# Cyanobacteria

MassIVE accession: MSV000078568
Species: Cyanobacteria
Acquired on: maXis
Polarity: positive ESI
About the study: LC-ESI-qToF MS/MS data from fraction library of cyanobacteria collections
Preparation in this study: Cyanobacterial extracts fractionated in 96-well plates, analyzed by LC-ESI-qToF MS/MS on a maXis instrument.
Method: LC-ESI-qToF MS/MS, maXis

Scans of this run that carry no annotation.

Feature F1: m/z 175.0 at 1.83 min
strong (>30%): 146.0 137.0 116.0 107.0 98.0
medium (5-30%): 169.0 146.5 145.0 138.5 133.0 129.5 117.5 108.5 107.0 100.5 99.5 99.0 90.5

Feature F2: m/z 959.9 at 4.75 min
strong (>30%): 960.0
medium (5-30%): 960.1 899.8 894.9 877.2 840.8 821.3 799.2 755.2 732.3 731.0 725.7 666.8 603.8 461.7 427.1 357.2 135.0

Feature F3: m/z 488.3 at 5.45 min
strong (>30%): 488.4 471.3 359.2 351.1 177.1
medium (5-30%): 488.6 472.3 446.2 437.2 419.2 379.5 277.2 254.9 241.8 233.2 150.1 139.6 121.1

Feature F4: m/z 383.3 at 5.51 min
strong (>30%): 271.2
medium (5-30%): 383.3 378.3 340.1 303.3 278.2 273.2 272.2 233.2 231.0 193.1 177.1 169.3 165.1 133.1 133.1 121.1 118.1

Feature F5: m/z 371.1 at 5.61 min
strong (>30%): 371.2
medium (5-30%): 369.5 350.1 346.2 329.0 328.2 327.2 321.6 319.9 312.3 310.6 297.1 273.6 267.4 250.9 185.1 104.1 92.1

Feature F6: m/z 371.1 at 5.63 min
strong (>30%): 371.2
medium (5-30%): 371.4 371.3 365.2 346.2 332.2 331.1 325.1 288.9 287.9 259.3 223.1 126.0 99.8
weak (<5%): 344.2 249.3 234.0 231.2

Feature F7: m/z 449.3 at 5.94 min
strong (>30%): 449.3
medium (5-30%): 437.2 424.2 419.2 408.2 402.2 401.2 392.5 386.6 372.6 365.1 268.2 244.1 240.9 224.9 197.9 171.1 155.4

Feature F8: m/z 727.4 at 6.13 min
strong (>30%): 727.5
medium (5-30%): 701.1 685.5 642.4 624.8 619.5 616.0 614.7 527.2 500.8 484.1 431.1 214.1
weak (<5%): 727.3 438.6 396.1

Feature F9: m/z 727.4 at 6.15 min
strong (>30%): 727.5
medium (5-30%): 706.5 631.8
weak (<5%): 689.7 673.8 660.8 641.5 610.7 600.3 585.7 428.9 371.2 371.0 313.2 298.0 262.9 249.1 242.0

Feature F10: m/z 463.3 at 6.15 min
strong (>30%): 463.3
medium (5-30%): 449.7 438.6 422.2 401.2 399.2 398.1 393.9 380.6 368.9 366.1 337.2 305.2 273.2 245.0 219.1 215.1 134.6

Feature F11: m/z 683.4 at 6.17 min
strong (>30%): 683.4
weak (<5%): 683.7 679.5 658.1 629.0 625.4 603.4 570.5 446.8 396.9 387.9 357.1 331.2 279.2 263.0 262.9 256.9 171.1

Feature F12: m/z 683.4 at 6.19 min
strong (>30%): 683.4
weak (<5%): 683.3 636.9 627.1 623.3 598.8 597.2 553.8 550.6 346.2 281.2 268.9 247.2 246.1 230.1 226.9 220.9 158.9

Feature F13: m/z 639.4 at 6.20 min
strong (>30%): 639.4
weak (<5%): 637.5 637.4 595.4 556.3 555.3 553.3 548.8 529.8 507.1 372.9 312.9 303.2 226.9 221.7 174.1 169.1 168.9

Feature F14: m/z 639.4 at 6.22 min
strong (>30%): 639.4
weak (<5%): 639.1 624.6 594.0 571.1 553.8 542.8 521.8 512.0 460.8 270.5 230.2 214.9 200.1 199.1 156.1 129.5 104.9

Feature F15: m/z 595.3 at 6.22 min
strong (>30%): 595.4
medium (5-30%): 509.3 467.2 354.9 336.9 332.9 311.9 227.0 159.0
weak (<5%): 532.5 510.3 492.3 346.6 339.0 334.2 282.2 207.2 184.1

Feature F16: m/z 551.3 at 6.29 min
strong (>30%): 551.4
medium (5-30%): 466.2
weak (<5%): 535.6 465.2 417.9 351.3 331.2 305.2 303.1 288.9 276.1 242.9 227.1 227.0 226.8 218.1 199.1 156.1

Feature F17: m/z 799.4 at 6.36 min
strong (>30%): 799.5
medium (5-30%): 799.6 797.0 728.5 723.8 719.7 701.2 699.5 634.9 563.5 512.8 430.1 400.2 385.2 375.1 351.9 324.9 233.1

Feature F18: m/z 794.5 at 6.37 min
strong (>30%): 777.5 728.5 721.7 698.8 690.2 668.4 656.9 652.8 650.4 530.8 385.2 368.9 275.1 261.2 226.9 193.9 131.1 104.2

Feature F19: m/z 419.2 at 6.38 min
strong (>30%): 419.3
medium (5-30%): 419.2
weak (<5%): 384.2 379.5 350.9 336.4 322.2 293.1 271.5 267.2 235.1 228.4 220.9 195.2 172.0 151.0 142.1 130.8

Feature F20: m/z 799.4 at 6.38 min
strong (>30%): 799.5
medium (5-30%): 797.6 759.5 753.7 739.5 713.2 677.8 677.7 637.1 617.1 599.4 552.7 431.8 371.2 330.9 314.9 227.0 159.0

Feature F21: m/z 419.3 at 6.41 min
strong (>30%): 419.3
medium (5-30%): 419.2
weak (<5%): 419.5 417.3 382.7 357.2 352.9 317.9 293.1 287.9 275.2 269.3 261.4 250.8 214.9 127.0 121.5 70.1

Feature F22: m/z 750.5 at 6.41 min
strong (>30%): 750.5 661.8 644.0 568.8 516.9 441.3 363.2 329.1 278.9 254.5 227.0 200.9 168.9 165.1 119.0 96.3 77.4 51.1

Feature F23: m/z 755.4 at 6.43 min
strong (>30%): 755.5
weak (<5%): 755.6 755.3 751.5 712.0 705.2 701.4 680.8 667.2 620.0 592.8 520.8 426.2 419.2 337.2 278.2 241.1 227.0

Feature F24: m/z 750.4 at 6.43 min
strong (>30%): 750.5 709.1 700.8 695.5 693.9 684.8 678.9 677.7 672.8 523.2 478.8 446.2 388.9 371.1 305.3 262.9 233.9 214.9

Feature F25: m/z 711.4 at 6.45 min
strong (>30%): 711.4
medium (5-30%): 709.5 617.0 616.2 613.1 590.8 559.2 504.8 473.2 460.1 442.9 395.9 350.9 332.8 305.9 271.0 216.9 108.0

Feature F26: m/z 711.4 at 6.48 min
strong (>30%): 711.4
weak (<5%): 711.3 711.1 707.5 705.8 684.6 663.3 575.6 572.7 561.7 495.9 419.2 385.2 375.2 330.2 271.2 227.0 184.1

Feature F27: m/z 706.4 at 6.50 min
strong (>30%): 706.5 243.1
medium (5-30%): 690.5 662.1 653.3 643.1 623.4 483.3 419.3 398.8 393.3 371.2 320.2 277.2 234.2 213.1 159.0 145.0

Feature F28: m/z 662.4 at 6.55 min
strong (>30%): 662.4 219.1
medium (5-30%): 604.8 546.8 544.1 529.2 428.9 398.6 384.9 322.3 278.2 277.2 274.1 269.0 233.2 227.0 147.1 133.1

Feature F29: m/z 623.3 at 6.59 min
strong (>30%): 623.4
weak (<5%): 623.0 621.3 593.6 584.3 489.4 478.4 472.4 465.9 453.7 425.2 402.9 355.1 301.1 285.2 177.1 170.1 112.0

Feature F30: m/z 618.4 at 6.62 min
strong (>30%): 618.4 601.4 354.1 307.2 157.0 121.1
medium (5-30%): 618.1 600.5 389.2 373.2 298.2 265.2 233.2 228.1 227.1 203.0 200.1 186.0

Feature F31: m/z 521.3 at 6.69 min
strong (>30%): 521.3
medium (5-30%): 518.4 508.0 493.3 456.2 455.2 454.2 432.9 413.2 386.9 385.2 385.1 369.1 366.3 220.1 176.0 155.1 140.9

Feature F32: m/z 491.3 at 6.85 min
strong (>30%): 491.3
weak (<5%): 491.4 489.2 465.2 456.4 413.3 379.2 356.8 330.9 288.9 285.2 272.2 259.1 232.1 223.9 214.4 211.2 141.4

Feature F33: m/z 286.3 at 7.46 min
strong (>30%): 286.3
medium (5-30%): 286.2 284.3 284.3 283.9 270.9 270.8 268.3 252.4 243.1 220.9 218.9 172.1 144.1 126.4 125.1 114.1 69.3

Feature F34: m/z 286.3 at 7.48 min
strong (>30%): 286.3
medium (5-30%): 268.3 265.6 260.6 244.0 235.0 144.1 53.7
weak (<5%): 284.3 279.9 243.1 220.9 165.5 145.6 116.1 70.6

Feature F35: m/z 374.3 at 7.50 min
strong (>30%): 374.3
medium (5-30%): 374.3 371.2 359.9 341.5 341.2 337.4 335.6 313.1 267.2 261.2 257.8 203.2 182.0 171.1 154.4 142.9 120.1

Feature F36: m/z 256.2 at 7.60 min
strong (>30%): 256.3
medium (5-30%): 237.2 236.4 232.6 199.1 163.1 132.5 116.1
weak (<5%): 255.9 240.3 206.7 204.9 188.1 180.0 149.9 142.1 138.3 130.1

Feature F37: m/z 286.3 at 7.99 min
strong (>30%): 286.3
medium (5-30%): 284.3 222.9
weak (<5%): 286.2 271.2 268.3 267.1 266.9 260.0 259.5 254.8 220.9 191.8 127.1 118.4 80.2 55.2 52.2

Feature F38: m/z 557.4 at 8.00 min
strong (>30%): 557.4
medium (5-30%): 554.4 527.4 526.4 525.4 497.4 496.4 493.3 492.9 411.2 392.2 356.9 353.3 309.2 227.0 220.1 178.2 157.1

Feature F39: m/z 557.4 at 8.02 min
strong (>30%): 557.4
medium (5-30%): 527.4 526.4 526.4 525.4 495.4 220.1 217.1 180.1
weak (<5%): 554.4 498.4 476.2 288.9 207.1 190.1 152.1 121.1 89.5

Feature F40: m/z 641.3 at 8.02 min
strong (>30%): 641.4
medium (5-30%): 639.4 633.9 588.9 577.9 561.4 521.3 440.9 430.9 430.2 372.8 356.1 345.3 328.1 289.9 252.9

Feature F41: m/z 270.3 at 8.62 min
strong (>30%): 270.3
medium (5-30%): 268.2 254.3 247.0 234.9 231.8 228.9 201.2 163.2 159.1 159.1 125.1 111.1 91.2 65.1

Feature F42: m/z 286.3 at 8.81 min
strong (>30%): 286.3 284.3
medium (5-30%): 268.3 205.2 139.4 138.2 121.8 102.1
weak (<5%): 279.4 228.2 220.9 192.9 182.2 172.1 149.1 103.5 51.9 49.2

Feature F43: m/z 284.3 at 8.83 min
strong (>30%): 284.3
weak (<5%): 246.4 244.3 244.0 243.2 243.2 240.3 240.2 223.7 189.1 187.7 150.0 142.9 127.3 114.7 112.0 105.3 75.7

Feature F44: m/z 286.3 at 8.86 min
strong (>30%): 286.3 284.3
medium (5-30%): 269.3 266.3 262.2 242.9 220.9 219.0 192.9 176.0 144.1 136.1 116.1 103.1 97.5 87.3 66.3 60.6

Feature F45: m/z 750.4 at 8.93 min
strong (>30%): 711.4 710.4 709.4
medium (5-30%): 750.5 750.4 745.3 713.4 712.4 711.0 710.2 709.3 695.4 395.4 362.9 311.9 226.9 219.1 159.0

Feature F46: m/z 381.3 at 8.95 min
strong (>30%): 381.3
medium (5-30%): 381.2 369.2 360.2 295.2 288.1 283.2 273.1 225.7 186.1 170.0 151.2 147.6 124.8

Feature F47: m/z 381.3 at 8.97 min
strong (>30%): 381.3
medium (5-30%): 381.2 379.2 365.3 346.2 343.2 339.2 313.2 299.9 296.2 276.0 273.0 265.9 253.8 239.2 110.1 109.1 80.9

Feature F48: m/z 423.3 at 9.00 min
strong (>30%): 423.3
medium (5-30%): 423.4 421.2 362.1 357.2 346.1 320.2 292.9 288.9 266.6 250.9 228.9 220.9 216.9 175.1 164.9 148.6

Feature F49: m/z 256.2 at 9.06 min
strong (>30%): 256.3
medium (5-30%): 256.2 256.2 239.3 187.2 161.1 160.0 74.3
weak (<5%): 228.0 223.0 197.7 191.2 159.1 144.8 127.2 108.8 66.2 60.7

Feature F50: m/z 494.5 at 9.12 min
strong (>30%): 494.6
medium (5-30%): 492.6 492.3 462.2 424.3 396.6 385.2 382.3 381.3 345.3 329.9 292.9 288.9 271.1 265.2 258.1 226.9 155.0

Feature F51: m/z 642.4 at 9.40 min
strong (>30%): 642.4
medium (5-30%): 639.4 615.4 606.4 580.8 578.4 441.3 440.9 431.9 404.9 388.3 375.3 253.1 227.0 220.9 159.0 144.1 51.6

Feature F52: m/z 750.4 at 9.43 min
strong (>30%): 711.4 710.4 709.4
medium (5-30%): 750.4 712.4 477.1 362.9 227.0
weak (<5%): 750.5 748.8 709.5 669.5 632.4 612.9 434.0 287.0 183.1 159.0

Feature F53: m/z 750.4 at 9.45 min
strong (>30%): 712.4 711.4 710.4 709.4
medium (5-30%): 748.5 714.4 713.4 709.5 709.3 697.3 693.4 677.3 655.3 617.9 583.9 506.9 474.8 242.9

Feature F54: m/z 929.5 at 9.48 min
strong (>30%): 929.6
medium (5-30%): 926.7 925.6 877.2 846.8 552.3 462.3 453.9 399.1 362.9 357.2 269.0 242.9 232.9 226.9 190.1 159.0 135.1

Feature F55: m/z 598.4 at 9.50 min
strong (>30%): 598.4
medium (5-30%): 595.9 566.9 524.9 524.4 461.3 449.3 417.9 373.2 340.3 337.5 307.9 294.9 267.2 262.1 227.0 159.0 133.1

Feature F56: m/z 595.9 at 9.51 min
strong (>30%): 595.6 593.6 593.5 593.3 592.9 592.3 587.9 525.8 494.5 424.9 362.9 352.9 340.4 336.9 336.8 312.3 159.0 144.1

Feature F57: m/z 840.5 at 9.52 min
strong (>30%): 840.5 227.0
medium (5-30%): 836.6 729.3 720.8 704.9 651.4 634.9 566.9 468.5 441.1 430.9 407.0 362.9 343.2 217.1 215.2 159.0

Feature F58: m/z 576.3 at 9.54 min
strong (>30%): 576.4
medium (5-30%): 573.9 573.4 529.8 509.3 507.8 442.9 441.1 423.8 419.4 396.2 339.8 326.9 288.9 280.9 233.1 228.1 50.0

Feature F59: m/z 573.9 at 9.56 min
strong (>30%): 573.9 571.6 571.3 569.0 540.3 535.4 534.5 442.9 422.5 411.4 380.3 313.3 301.9 298.7 236.9 235.1 220.9 161.0

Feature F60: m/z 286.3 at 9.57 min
strong (>30%): 286.3
medium (5-30%): 284.3 268.3 228.1 220.9 202.9 191.2 122.1
